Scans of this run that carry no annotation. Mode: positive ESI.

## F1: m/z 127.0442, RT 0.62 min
m/z,intensità %
84.9335,5
84.9668,90
97.0127,4
99.0044,4
99.0514,3
102.9662,4
110.0703,4
116.9754,8
120.9880,8
127.0450,100

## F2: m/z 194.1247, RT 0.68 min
m/z,intensità %
131.0398,14
135.0533,9
156.9586,6
170.9596,6
170.9805,6
177.0100,7
177.1153,6
177.8485,10
194.1221,100

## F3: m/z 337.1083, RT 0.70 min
m/z,intensità %
158.9149,3
170.9212,4
224.9500,3
228.9318,4
229.1109,3
256.9078,3
263.0896,4
273.9437,5
307.8436,5
308.9320,3
313.2032,5
316.9398,3
322.9556,3
331.2154,12
331.2436,5
332.2099,4
337.1061,100

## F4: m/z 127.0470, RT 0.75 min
m/z,intensità %
84.0444,6
84.9671,54
100.0834,7
127.0436,100

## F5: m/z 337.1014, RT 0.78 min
m/z,intensità %
162.0138,78
261.9497,46
269.1240,51
277.1477,56
282.9621,78
287.3271,46
301.9252,61
309.8828,39
312.8694,76
322.0727,100
332.2219,41

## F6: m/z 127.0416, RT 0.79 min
m/z,intensità %
84.9679,100
86.9624,14
108.0280,13

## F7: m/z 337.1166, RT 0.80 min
m/z,intensità %
109.1086,48
146.9778,48
156.9894,70
173.0195,55
178.9358,36
189.0090,64
214.9361,52
231.2330,82
250.9441,39
280.8225,59
286.0633,36
292.9635,64
296.9156,41
301.0605,45
312.8728,43
313.9015,100
314.9306,48
329.1237,59
331.2119,68

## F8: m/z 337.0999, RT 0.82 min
m/z,intensità %
168.9982,56
220.9651,58
233.9490,53
235.0154,60
235.9310,46
244.9666,49
249.9246,44
267.0029,79
294.9871,53
302.9391,100
304.1252,56
304.9147,88
315.0604,49
324.9276,42
330.9310,49
331.2222,67
333.1966,67

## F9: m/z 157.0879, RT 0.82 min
m/z,intensità %
83.0521,5
125.0097,20
128.0257,7
153.0025,11
153.9595,4
155.0280,5
157.0894,100

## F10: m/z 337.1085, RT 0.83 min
m/z,intensità %
163.0003,9
177.0452,6
182.9498,9
228.9378,6
231.0616,8
260.1101,7
265.9091,7
295.9439,9
303.8674,7
315.0304,7
331.2179,6
337.1073,100

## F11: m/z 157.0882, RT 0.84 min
m/z,intensità %
74.9369,5
84.9650,4
95.9796,3
106.9966,14
110.0171,3
111.9725,3
116.9687,4
116.9846,5
117.9706,5
125.0085,9
131.0340,3
133.9841,6
134.9994,4
142.9917,11
143.0163,4
146.9646,3
157.0881,100

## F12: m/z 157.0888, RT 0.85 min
m/z,intensità %
83.9970,10
93.0455,4
97.0155,10
98.1128,4
106.9991,6
117.9426,6
125.0107,15
133.9825,12
135.0244,8
142.9885,7
151.9928,5
157.0882,100

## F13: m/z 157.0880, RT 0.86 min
m/z,intensità %
95.9817,5
106.9997,5
116.9835,7
125.9661,5
133.9769,13
137.0192,8
137.9684,5
142.9950,10
143.9934,8
146.0638,5
151.0170,6
151.9839,7
153.9631,5
157.0886,100

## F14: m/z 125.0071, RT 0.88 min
m/z,intensità %
84.9669,100
102.9752,18
120.9867,11

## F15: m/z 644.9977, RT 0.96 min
m/z,intensità %
150.0662,55
201.0319,45
277.9290,36
299.3051,43
303.0690,72
348.3187,45
397.8247,36
408.8484,40
419.9998,51
422.9320,51
426.9309,100
427.8566,45
447.9824,55
464.4343,53
473.7778,43
477.1801,55
478.0019,49
520.5604,49
542.8431,38
558.4857,36
574.9312,45
581.5959,62
583.2696,60
598.8425,40
612.9828,81
622.0453,64

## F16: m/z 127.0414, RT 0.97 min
m/z,intensità %
84.9659,70
102.9543,10
108.0480,5
116.9686,10
127.0444,100

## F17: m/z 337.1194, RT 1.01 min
m/z,intensità %
95.0209,55
169.0005,37
179.0632,31
199.0707,42
228.9962,30
236.9432,34
241.0833,34
245.0429,53
246.8714,25
255.9601,42
257.2491,31
260.1905,67
270.9855,34
271.9247,55
275.1584,33
307.8839,33
309.0830,34
313.1146,36
315.0946,27
319.2014,47
331.2204,100
335.2226,31

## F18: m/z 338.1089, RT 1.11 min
m/z,intensità %
176.0321,51
183.0109,54
197.0175,69
209.0169,54
209.8763,62
212.9356,44
228.9205,49
233.0403,67
289.1619,54
292.8427,41
314.9108,49
326.8299,59
331.2049,100
332.8738,56

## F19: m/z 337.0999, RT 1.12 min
m/z,intensità %
162.0176,59
183.9925,39
213.9506,59
216.9847,39
220.8848,35
223.0845,43
243.0264,46
281.8591,65
302.9725,39
305.9055,33
309.0259,39
309.9009,43
317.9253,43
322.8578,30
326.1193,43
331.2195,100

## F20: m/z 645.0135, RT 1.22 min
m/z,intensità %
216.9807,53
306.9036,91
309.9127,50
314.3834,91
329.2036,62
331.2151,97
333.9245,100
354.9382,91
395.8118,91
423.4479,81
428.8427,69
484.6599,88
505.1428,100
535.2137,69
566.7622,100
576.3841,69
625.3907,53
626.9098,88
641.7225,66

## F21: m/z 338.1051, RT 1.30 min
m/z,intensità %
114.9255,22
214.9880,25
221.0989,27
222.9434,28
271.1398,20
275.1353,30
294.2352,27
312.3769,24
338.1057,100

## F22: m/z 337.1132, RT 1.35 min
m/z,intensità %
147.0018,50
149.1172,45
176.9442,100
220.0847,76
232.9257,52
239.8570,48
240.9156,52
246.9202,50
253.1760,62
255.7280,40
256.9688,52
291.1337,52
307.9065,43
312.9091,100
328.0443,43
335.2030,40
335.3265,83

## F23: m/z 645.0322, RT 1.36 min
m/z,intensità %
151.1529,58
285.8692,89
297.8668,83
310.1630,44
324.9204,56
341.2346,47
342.9333,100
347.2175,86
391.7797,47
402.8926,53
451.7952,67
461.3406,78
480.7805,58
482.8216,53
487.9012,86
534.4979,50
547.0649,58
555.8035,50
559.6100,72
573.0858,50
576.8318,75
578.2765,64
604.9601,50
617.1270,75
624.8177,47
641.4948,69
641.9792,50

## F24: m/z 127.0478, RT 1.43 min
m/z,intensità %
81.0453,8
84.0515,5
84.9661,44
85.9727,5
102.9782,16
108.0500,4
109.0311,4
110.9856,4
114.0360,5
114.0531,7
127.0461,100

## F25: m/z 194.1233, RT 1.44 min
m/z,intensità %
84.9676,11
89.0699,4
120.0846,5
123.1221,5
134.9512,4
135.0474,12
154.9458,5
165.9801,4
170.1093,8
170.9805,5
180.9589,5
182.9993,6
190.9953,9
194.1226,100

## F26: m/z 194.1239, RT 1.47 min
m/z,intensità %
123.9866,5
135.0491,16
138.9763,6
170.9793,7
172.9549,8
175.1591,5
180.1375,9
194.1206,100

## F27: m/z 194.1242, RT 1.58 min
m/z,intensità %
89.0745,8
95.0931,6
117.0016,5
135.0567,21
138.1683,8
147.0003,10
170.9945,5
194.1232,100

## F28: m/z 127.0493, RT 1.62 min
m/z,intensità %
84.9675,98
85.0448,6
85.9721,5
102.9757,32
102.9973,5
103.9781,6
108.0484,8
109.0365,5
110.0678,6
127.0456,100

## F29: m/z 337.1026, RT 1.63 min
m/z,intensità %
161.0291,5
205.0244,4
219.9619,7
226.0384,4
246.0307,5
260.8784,7
270.9285,3
287.9535,5
297.0872,4
311.0480,4
331.2133,12
337.1072,100

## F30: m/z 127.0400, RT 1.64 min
m/z,intensità %
84.0412,4
84.9670,100
102.9770,13
104.0029,7
109.0374,7
109.1085,6
115.0270,7
120.9859,12
123.0479,5

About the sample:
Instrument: impact
Study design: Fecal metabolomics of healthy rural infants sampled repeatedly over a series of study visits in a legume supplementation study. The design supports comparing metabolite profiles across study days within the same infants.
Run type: standard
Method: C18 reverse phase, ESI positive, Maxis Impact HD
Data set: Malawi Legume Study
Tags: Stool, metabolomics
